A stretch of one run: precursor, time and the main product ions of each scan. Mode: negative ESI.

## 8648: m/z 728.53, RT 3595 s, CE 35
1. 267.18   100
2. 268.24   15
3. 281.22   48
4. 464.20   5
5. 478.15   19
6. 659.17   35
7. 660.33   16
8. 668.05   5
9. 709.61   6
10. 710.29   8

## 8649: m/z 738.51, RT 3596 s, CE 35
1. 279.17   100
2. 280.27   15
3. 476.18   12
4. 600.96   2
5. 693.23   3

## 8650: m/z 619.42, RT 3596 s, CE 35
1. 465.05   31
2. 483.94   40
3. 530.59   33
4. 550.64   45
5. 551.36   88
6. 558.15   46
7. 572.83   100
8. 573.89   94
9. 575.37   32
10. 601.30   28

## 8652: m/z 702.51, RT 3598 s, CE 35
1. 255.23   21
2. 256.25   3
3. 267.14   100
4. 268.22   10
5. 452.24   12
6. 599.40   3
7. 656.24   2

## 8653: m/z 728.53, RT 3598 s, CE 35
1. 267.14   100
2. 268.24   14
3. 281.24   46
4. 282.32   9
5. 478.28   12
6. 659.20   38
7. 660.19   11
8. 667.24   7
9. 668.13   6
10. 710.23   13

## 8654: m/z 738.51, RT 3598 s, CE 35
1. 279.13   100
2. 280.25   16
3. 458.09   2
4. 476.22   17
5. 690.53   3
6. 691.50   3
7. 692.60   2

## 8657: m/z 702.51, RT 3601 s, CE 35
1. 255.25   28
2. 256.31   5
3. 267.21   100
4. 268.29   12
5. 452.21   13
6. 453.20   3
7. 599.34   3

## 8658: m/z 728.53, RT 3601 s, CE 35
1. 267.19   100
2. 268.29   20
3. 281.18   50
4. 282.27   8
5. 478.14   16
6. 659.18   33
7. 660.29   16
8. 667.31   7
9. 668.15   5
10. 710.11   11

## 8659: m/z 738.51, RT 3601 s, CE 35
1. 279.13   100
2. 280.30   14
3. 476.19   18
4. 477.19   3
5. 692.05   5
6. 693.08   4
7. 719.07   3

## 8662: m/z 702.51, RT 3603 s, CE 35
1. 255.28   27
2. 256.35   3
3. 267.20   100
4. 268.25   14
5. 452.24   17
6. 453.35   2
7. 464.29   2
8. 642.83   2
9. 655.21   3
10. 656.07   2

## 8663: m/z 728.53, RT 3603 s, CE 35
1. 267.20   100
2. 268.26   9
3. 281.20   50
4. 282.23   5
5. 478.26   14
6. 659.17   32
7. 660.15   12
8. 667.32   6
9. 668.22   6
10. 709.90   18

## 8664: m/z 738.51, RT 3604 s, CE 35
1. 279.20   100
2. 280.28   23
3. 382.66   2
4. 476.11   17
5. 477.18   3
6. 692.53   4

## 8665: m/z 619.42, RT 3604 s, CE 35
1. 447.45   16
2. 482.88   20
3. 483.72   29
4. 550.37   21
5. 551.30   65
6. 552.51   21
7. 571.58   17
8. 572.60   37
9. 573.80   100
10. 574.74   19

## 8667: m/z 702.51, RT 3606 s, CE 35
1. 255.25   36
2. 256.30   3
3. 267.19   100
4. 268.28   16
5. 452.20   18
6. 453.30   2
7. 599.43   5
8. 642.51   2
9. 654.71   3

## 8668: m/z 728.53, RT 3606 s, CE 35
1. 267.25   100
2. 268.30   12
3. 281.27   39
4. 282.35   8
5. 478.20   17
6. 659.19   29
7. 660.21   10
8. 661.25   6
9. 667.21   8
10. 709.87   12

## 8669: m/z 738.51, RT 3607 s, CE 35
1. 279.20   100
2. 280.31   11
3. 476.21   13
4. 477.13   6
5. 617.31   2
6. 690.71   2
7. 691.97   4
8. 692.84   3

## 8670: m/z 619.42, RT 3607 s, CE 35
1. 309.16   52
2. 461.15   30
3. 483.13   64
4. 529.55   31
5. 551.17   84
6. 552.43   50
7. 571.56   47
8. 573.28   100
9. 573.97   80
10. 575.02   40

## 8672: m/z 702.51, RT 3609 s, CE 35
1. 255.24   26
2. 256.24   3
3. 267.20   100
4. 268.24   9
5. 452.22   20
6. 453.42   4
7. 599.37   3

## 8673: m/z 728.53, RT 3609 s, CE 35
1. 267.21   100
2. 268.29   14
3. 281.19   39
4. 282.17   8
5. 478.27   17
6. 659.14   35
7. 660.20   13
8. 668.22   7
9. 681.83   6
10. 709.70   19

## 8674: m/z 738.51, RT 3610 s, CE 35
1. 279.18   100
2. 280.20   13
3. 476.19   12
4. 477.08   3
5. 669.25   3
6. 676.28   2
7. 678.59   3
8. 719.58   3

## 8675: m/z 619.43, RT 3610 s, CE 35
1. 429.06   21
2. 445.14   19
3. 550.84   81
4. 551.82   28
5. 572.64   100
6. 573.75   69
7. 575.29   31
8. 598.70   21
9. 599.35   34
10. 601.18   28

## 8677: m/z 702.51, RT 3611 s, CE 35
1. 255.24   26
2. 256.20   3
3. 267.19   100
4. 268.25   16
5. 452.21   13
6. 453.15   3
7. 599.40   3
8. 654.91   3

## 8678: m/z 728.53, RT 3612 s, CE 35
1. 267.29   100
2. 268.29   18
3. 281.19   43
4. 282.21   10
5. 478.24   23
6. 659.14   34
7. 660.28   11
8. 667.20   6
9. 668.04   6
10. 709.79   14

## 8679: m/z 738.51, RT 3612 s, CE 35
1. 279.21   100
2. 280.29   15
3. 476.13   13
4. 477.02   3
5. 669.10   3
6. 676.53   3
7. 691.24   3
8. 718.38   3
9. 720.59   3

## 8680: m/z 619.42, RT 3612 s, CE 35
1. 219.02   14
2. 397.69   14
3. 465.10   17
4. 549.55   28
5. 551.16   39
6. 552.37   16
7. 572.65   43
8. 573.63   100
9. 574.33   17
10. 599.62   17

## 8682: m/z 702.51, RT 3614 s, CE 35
1. 255.23   26
2. 256.27   3
3. 267.12   100
4. 268.20   14
5. 452.26   16
6. 453.26   2
7. 599.27   2

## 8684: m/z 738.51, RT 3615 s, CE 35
1. 279.22   100
2. 280.24   17
3. 476.26   17
4. 477.32   3
5. 668.97   3
6. 692.28   3
7. 694.20   2
8. 721.31   2

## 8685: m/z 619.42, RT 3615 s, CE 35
1. 431.92   37
2. 549.77   31
3. 552.07   83
4. 571.70   35
5. 572.89   32
6. 573.76   100
7. 574.60   29
8. 599.04   44
9. 599.87   34
10. 601.16   54

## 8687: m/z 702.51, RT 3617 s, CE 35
1. 255.19   29
2. 256.20   3
3. 267.20   100
4. 268.32   15
5. 452.19   13
6. 453.31   3
7. 599.36   3
8. 655.63   4

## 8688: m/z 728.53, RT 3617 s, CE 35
1. 267.18   100
2. 268.29   16
3. 281.18   47
4. 282.40   8
5. 478.16   12
6. 659.15   31
7. 660.29   12
8. 668.04   7
9. 709.28   6
10. 710.09   10

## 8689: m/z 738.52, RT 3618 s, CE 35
1. 279.30   100
2. 280.29   14
3. 458.31   3
4. 476.21   15
5. 477.29   3
6. 668.80   2
7. 676.43   3
8. 690.81   2
9. 691.93   3
10. 693.02   4

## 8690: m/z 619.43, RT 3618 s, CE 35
1. 390.71   20
2. 470.71   17
3. 541.13   20
4. 549.72   20
5. 550.76   34
6. 552.00   30
7. 572.73   20
8. 573.67   100
9. 599.51   26
10. 600.28   36

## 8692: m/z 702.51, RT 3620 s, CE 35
1. 255.25   25
2. 256.25   5
3. 267.16   100
4. 268.32   12
5. 452.14   15
6. 453.12   2
7. 464.15   2
8. 655.06   2
9. 657.18   3

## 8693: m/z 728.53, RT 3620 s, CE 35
1. 267.13   100
2. 268.21   12
3. 281.27   43
4. 282.25   6
5. 478.19   14
6. 659.20   22
7. 660.25   11
8. 668.11   5
9. 680.82   5
10. 710.18   9

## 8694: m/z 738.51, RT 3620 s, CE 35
1. 279.15   100
2. 280.17   15
3. 476.27   19
4. 477.22   3
5. 705.21   3

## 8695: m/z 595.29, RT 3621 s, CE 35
1. 222.97   27
2. 241.08   54
3. 277.34   10
4. 279.07   18
5. 315.00   100
6. 316.05   5
7. 333.17   9
8. 526.08   5
9. 526.80   11
10. 548.41   6

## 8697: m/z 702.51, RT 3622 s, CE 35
1. 255.20   24
2. 256.16   4
3. 267.14   100
4. 268.31   13
5. 452.16   15
6. 453.21   4
7. 599.42   2
8. 642.65   2
9. 656.13   3
10. 657.10   2

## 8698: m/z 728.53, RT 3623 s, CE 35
1. 267.17   100
2. 268.24   13
3. 281.15   51
4. 282.17   8
5. 478.15   16
6. 659.25   28
7. 660.36   13
8. 667.35   4
9. 668.28   7
10. 710.13   14

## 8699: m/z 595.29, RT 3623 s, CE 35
1. 223.04   29
2. 240.90   55
3. 277.18   12
4. 279.18   23
5. 315.01   100
6. 333.03   11
7. 415.31   6
8. 526.06   9
9. 526.95   8
10. 575.34   7

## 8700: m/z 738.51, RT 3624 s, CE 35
1. 279.17   100
2. 280.28   12
3. 476.28   15
4. 669.03   3
5. 693.04   4

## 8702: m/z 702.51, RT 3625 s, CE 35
1. 255.25   36
2. 256.19   4
3. 267.18   100
4. 268.27   14
5. 452.16   16
6. 453.23   4
7. 599.37   3
8. 655.41   3
9. 656.67   2

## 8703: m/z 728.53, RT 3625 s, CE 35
1. 267.12   100
2. 268.22   10
3. 281.18   43
4. 282.23   8
5. 478.21   15
6. 565.38   6
7. 659.14   28
8. 660.32   9
9. 668.16   7
10. 709.86   13

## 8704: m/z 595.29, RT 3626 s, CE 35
1. 223.05   32
2. 241.04   54
3. 277.12   12
4. 279.26   21
5. 280.17   8
6. 315.06   100
7. 316.13   9
8. 333.14   12
9. 415.17   7
10. 526.76   10

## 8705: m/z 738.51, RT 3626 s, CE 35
1. 279.19   100
2. 280.20   9
3. 476.15   17
4. 477.29   3
5. 668.98   3
6. 690.87   3
7. 692.86   2

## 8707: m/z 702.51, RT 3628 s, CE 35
1. 255.17   29
2. 256.22   5
3. 267.14   100
4. 268.30   12
5. 452.22   17
6. 453.31   3
7. 464.16   3
8. 599.37   3
9. 634.65   3
10. 642.53   2

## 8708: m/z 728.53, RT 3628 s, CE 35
1. 267.12   100
2. 268.23   12
3. 281.18   51
4. 282.26   9
5. 478.25   25
6. 479.25   5
7. 659.20   28
8. 660.29   13
9. 667.84   8
10. 709.74   16

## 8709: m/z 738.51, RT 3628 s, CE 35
1. 279.20   100
2. 280.21   21
3. 476.30   18
4. 477.26   4
5. 668.92   2
6. 691.16   2
7. 691.97   3
8. 719.18   2

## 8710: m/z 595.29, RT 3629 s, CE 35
1. 222.97   26
2. 241.00   56
3. 277.16   8
4. 278.47   8
5. 279.31   13
6. 280.14   7
7. 314.99   100
8. 333.09   9
9. 526.83   14
10. 535.84   10

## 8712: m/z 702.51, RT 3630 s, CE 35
1. 255.15   28
2. 256.34   4
3. 267.13   100
4. 268.19   13
5. 452.32   11
6. 453.31   3
7. 464.18   2
8. 599.25   4
9. 642.75   2
10. 655.06   3

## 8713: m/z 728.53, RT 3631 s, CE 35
1. 267.17   100
2. 268.21   13
3. 281.26   45
4. 282.34   10
5. 478.16   18
6. 659.20   30
7. 660.19   12
8. 667.24   5
9. 709.10   5
10. 710.09   10

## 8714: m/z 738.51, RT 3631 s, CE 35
1. 279.20   100
2. 280.10   16
3. 476.17   15
4. 477.24   6

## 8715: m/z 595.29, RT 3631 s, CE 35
1. 222.92   28
2. 241.00   74
3. 279.34   38
4. 314.98   100
5. 333.02   16
6. 415.28   11
7. 526.84   19
8. 536.10   12
9. 547.89   11
10. 578.25   14

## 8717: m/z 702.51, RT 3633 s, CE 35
1. 255.19   31
2. 256.27   4
3. 267.22   100
4. 268.28   13
5. 452.18   15
6. 453.31   5
7. 599.49   3
8. 654.85   4

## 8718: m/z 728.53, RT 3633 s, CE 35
1. 267.17   100
2. 268.26   15
3. 281.15   52
4. 282.15   9
5. 478.24   17
6. 659.13   32
7. 660.27   13
8. 668.16   8
9. 709.35   5
10. 710.06   15

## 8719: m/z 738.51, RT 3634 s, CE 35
1. 279.20   100
2. 280.33   15
3. 476.10   13
4. 477.25   3
5. 668.87   4
6. 691.25   4
7. 692.23   3
8. 718.40   2
9. 719.13   2

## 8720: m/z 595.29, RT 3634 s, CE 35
1. 223.02   21
2. 240.98   54
3. 279.39   32
4. 315.04   100
5. 316.03   9
6. 333.10   9
7. 453.01   8
8. 526.81   17
9. 534.36   14
10. 535.07   12

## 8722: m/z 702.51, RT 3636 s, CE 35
1. 255.26   26
2. 256.31   4
3. 267.14   100
4. 268.27   16
5. 452.21   14
6. 453.32   2
7. 463.97   2
8. 599.46   2
9. 656.08   2

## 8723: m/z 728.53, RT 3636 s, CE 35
1. 267.18   100
2. 268.22   12
3. 281.20   49
4. 282.16   11
5. 464.08   5
6. 478.17   14
7. 659.25   23
8. 660.26   16
9. 668.05   7
10. 709.76   9

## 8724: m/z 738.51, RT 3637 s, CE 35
1. 279.21   100
2. 280.29   14
3. 476.17   14
4. 675.86   2
5. 690.92   2
6. 692.82   4
7. 718.40   3

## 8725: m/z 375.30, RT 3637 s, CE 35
1. 232.85   17
2. 284.03   17
3. 290.88   19
4. 328.70   41
5. 329.64   32
6. 330.81   100
7. 356.04   26
8. 357.23   18
9. 359.01   16
10. 375.23   35

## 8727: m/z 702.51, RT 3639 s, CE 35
1. 255.20   24
2. 256.27   4
3. 267.16   100
4. 268.30   13
5. 452.18   16
6. 599.41   4
7. 642.83   2
8. 655.13   3
9. 656.96   3

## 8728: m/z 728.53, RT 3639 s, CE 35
1. 267.26   100
2. 268.32   14
3. 281.19   54
4. 282.28   7
5. 478.24   17
6. 659.19   26
7. 660.20   8
8. 668.14   4
9. 681.75   4
10. 710.18   10

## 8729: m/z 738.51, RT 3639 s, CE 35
1. 279.17   100
2. 280.27   14
3. 476.13   13
4. 669.00   3
5. 676.26   3
6. 692.80   4

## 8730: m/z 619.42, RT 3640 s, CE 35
1. 309.16   25
2. 463.92   29
3. 528.74   27
4. 551.08   100
5. 552.20   37
6. 573.48   58
7. 574.19   54
8. 575.85   29
9. 578.89   35
10. 601.01   51

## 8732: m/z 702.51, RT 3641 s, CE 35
1. 255.22   31
2. 256.24   3
3. 267.18   100
4. 268.20   13
5. 452.27   17
6. 453.23   3
7. 464.44   3
8. 599.41   3
9. 655.10   2
10. 656.51   2

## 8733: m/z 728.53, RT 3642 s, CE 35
1. 267.20   100
2. 268.21   15
3. 281.21   49
4. 282.17   7
5. 464.09   4
6. 478.26   18
7. 659.23   31
8. 660.25   15
9. 668.12   5
10. 710.09   15

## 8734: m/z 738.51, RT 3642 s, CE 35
1. 279.20   100
2. 280.23   19
3. 476.18   16
4. 477.30   7
5. 669.03   4
6. 693.03   4
7. 705.27   3

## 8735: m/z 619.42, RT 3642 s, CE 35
1. 324.98   32
2. 465.11   34
3. 541.04   28
4. 551.40   88
5. 552.42   84
6. 573.25   100
7. 574.07   97
8. 575.11   47
9. 580.02   33
10. 601.18   34

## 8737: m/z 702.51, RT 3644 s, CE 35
1. 255.13   31
2. 256.13   6
3. 267.14   100
4. 268.18   14
5. 452.27   14
6. 453.39   3
7. 599.33   3
8. 642.80   2
9. 654.91   4
10. 657.15   3

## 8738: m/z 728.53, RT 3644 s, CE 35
1. 267.22   100
2. 268.23   15
3. 281.20   65
4. 282.27   9
5. 478.15   17
6. 659.23   30
7. 660.31   11
8. 668.06   6
9. 709.66   11
10. 710.27   9

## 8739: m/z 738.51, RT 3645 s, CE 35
1. 279.18   100
2. 280.15   18
3. 476.12   16
4. 477.09   3
5. 677.38   3
6. 691.16   2
7. 719.31   3

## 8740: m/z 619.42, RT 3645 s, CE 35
1. 309.32   40
2. 540.98   35
3. 550.80   77
4. 551.52   77
5. 552.61   32
6. 560.25   35
7. 572.69   34
8. 573.79   100
9. 600.94   39
10. 601.83   39

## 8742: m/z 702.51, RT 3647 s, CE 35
1. 255.27   30
2. 256.25   3
3. 267.15   100
4. 268.28   14
5. 452.25   17
6. 453.32   4
7. 464.28   2
8. 655.04   4
9. 656.33   2

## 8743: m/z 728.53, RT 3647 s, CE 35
1. 267.18   100
2. 268.36   22
3. 281.32   48
4. 282.36   13
5. 295.45   4
6. 464.09   7
7. 478.36   19
8. 659.37   24
9. 660.35   17
10. 709.90   13

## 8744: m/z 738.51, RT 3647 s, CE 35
1. 279.21   100
2. 280.20   17
3. 476.14   17
4. 676.40   2
5. 691.91   3
6. 693.02   2
7. 718.18   3
8. 720.27   4

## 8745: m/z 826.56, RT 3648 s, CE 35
1. 764.26   27
2. 765.32   14
3. 766.33   100
4. 767.34   26
5. 778.33   2
6. 779.05   2
7. 780.24   4

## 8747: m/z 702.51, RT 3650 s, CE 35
1. 255.23   25
2. 256.16   4
3. 267.20   100
4. 268.21   15
5. 452.11   14
6. 453.15   3
7. 464.17   2
8. 599.40   2
9. 655.08   5
10. 656.27   2

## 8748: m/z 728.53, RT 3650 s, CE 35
1. 267.25   100
2. 268.27   11
3. 281.21   52
4. 282.30   9
5. 463.99   7
6. 478.21   17
7. 659.10   35
8. 660.16   11
9. 668.24   7
10. 710.04   12

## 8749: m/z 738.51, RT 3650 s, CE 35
1. 279.21   100
2. 280.32   15
3. 476.19   15
4. 477.14   4
5. 669.32   2
6. 675.70   2
7. 676.37   2
8. 691.08   3
9. 692.42   2

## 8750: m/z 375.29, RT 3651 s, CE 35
1. 290.87   19
2. 316.85   19
3. 317.86   26
4. 328.89   67
5. 329.75   27
6. 330.78   100
7. 331.91   50
8. 332.74   18
9. 357.76   33
10. 374.97   34

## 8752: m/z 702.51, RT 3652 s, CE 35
1. 255.23   27
2. 256.19   4
3. 267.22   100
4. 268.25   13
5. 452.16   17
6. 453.13   3
7. 464.24   2
8. 599.46   2
9. 654.81   4

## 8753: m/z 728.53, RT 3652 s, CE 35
1. 267.12   100
2. 268.20   14
3. 281.14   49
4. 478.34   18
5. 479.24   7
6. 659.23   32
7. 660.22   9
8. 661.23   6
9. 668.27   7
10. 709.97   8

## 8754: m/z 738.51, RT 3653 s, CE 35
1. 279.16   100
2. 280.29   14
3. 458.16   2
4. 476.13   19
5. 477.20   5
6. 630.81   2
7. 676.06   4
8. 690.88   4
9. 693.01   2
10. 719.41   3

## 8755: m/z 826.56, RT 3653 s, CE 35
1. 764.24   27
2. 765.32   11
3. 766.30   100
4. 767.39   35
5. 778.76   3

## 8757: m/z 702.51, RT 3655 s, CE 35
1. 255.17   30
2. 256.28   4
3. 267.17   100
4. 268.25   13
5. 452.23   14
6. 453.24   3
7. 464.02   3
8. 599.40   4

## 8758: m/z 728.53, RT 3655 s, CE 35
1. 267.11   100
2. 268.15   13
3. 281.14   54
4. 282.27   8
5. 464.20   4
6. 478.22   16
7. 659.21   29
8. 660.06   9
9. 668.15   5
10. 709.99   6

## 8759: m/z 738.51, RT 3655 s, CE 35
1. 279.16   100
2. 280.26   17
3. 476.25   10
4. 668.35   2

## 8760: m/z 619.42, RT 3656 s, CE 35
1. 462.80   40
2. 464.77   41
3. 550.02   52
4. 551.55   86
5. 556.00   25
6. 573.11   70
7. 574.05   100
8. 575.23   52
9. 576.13   25
10. 599.06   36

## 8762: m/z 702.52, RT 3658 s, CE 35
1. 255.16   25
2. 256.19   3
3. 267.14   100
4. 268.13   14
5. 452.19   18
6. 453.11   5
7. 464.23   3
8. 599.40   4
9. 654.92   3
10. 683.47   3

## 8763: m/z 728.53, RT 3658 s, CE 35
1. 267.21   100
2. 268.16   13
3. 281.21   44
4. 282.23   10
5. 478.18   17
6. 659.22   29
7. 660.37   12
8. 668.18   6
9. 709.41   5
10. 710.07   8

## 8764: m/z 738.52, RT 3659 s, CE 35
1. 279.23   100
2. 280.19   15
3. 458.27   3
4. 476.16   14
5. 477.21   3
6. 669.18   3
7. 677.32   3
8. 721.28   2

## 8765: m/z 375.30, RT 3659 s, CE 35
1. 232.02   32
2. 305.99   39
3. 316.46   47
4. 328.74   100
5. 329.92   64
6. 330.75   55
7. 356.16   30
8. 357.53   30
9. 359.07   37
10. 375.32   39

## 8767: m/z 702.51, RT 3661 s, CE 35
1. 255.15   26
2. 256.22   5
3. 267.13   100
4. 268.23   14
5. 452.20   13
6. 453.14   2
7. 599.35   3
8. 685.40   2

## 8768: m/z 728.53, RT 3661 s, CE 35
1. 267.16   100
2. 268.22   9
3. 281.18   42
4. 282.25   6
5. 464.30   5
6. 478.29   14
7. 659.23   29
8. 660.40   7
9. 680.88   6
10. 709.49   6

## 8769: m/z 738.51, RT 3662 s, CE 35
1. 279.16   100
2. 280.28   19
3. 476.25   12
4. 477.20   2
5. 691.27   2

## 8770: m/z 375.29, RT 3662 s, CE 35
1. 233.47   44
2. 290.87   24
3. 305.98   24
4. 328.50   72
5. 329.98   42
6. 330.81   100
7. 356.03   36
8. 357.16   59
9. 371.75   23
10. 375.33   33

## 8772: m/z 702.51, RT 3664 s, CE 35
1. 255.26   27
2. 256.24   4
3. 267.17   100
4. 268.18   12
5. 452.25   16
6. 453.32   3
7. 599.31   2
8. 654.90   2

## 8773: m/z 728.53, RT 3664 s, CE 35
1. 267.17   100
2. 268.31   14
3. 281.26   48
4. 282.25   6
5. 478.26   16
6. 659.23   22
7. 660.13   12
8. 661.10   4
9. 668.41   4
10. 709.78   12

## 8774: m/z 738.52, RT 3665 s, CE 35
1. 279.19   100
2. 280.27   15
3. 476.21   11
4. 477.19   4
5. 630.91   2
6. 693.03   2
7. 718.02   2

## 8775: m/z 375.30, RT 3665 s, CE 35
1. 291.03   29
2. 316.84   41
3. 328.16   21
4. 328.83   100
5. 329.90   90
6. 330.82   88
7. 331.85   40
8. 347.16   17
9. 356.73   32
10. 357.83   27

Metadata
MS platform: Thermo Scientific LTQ FT
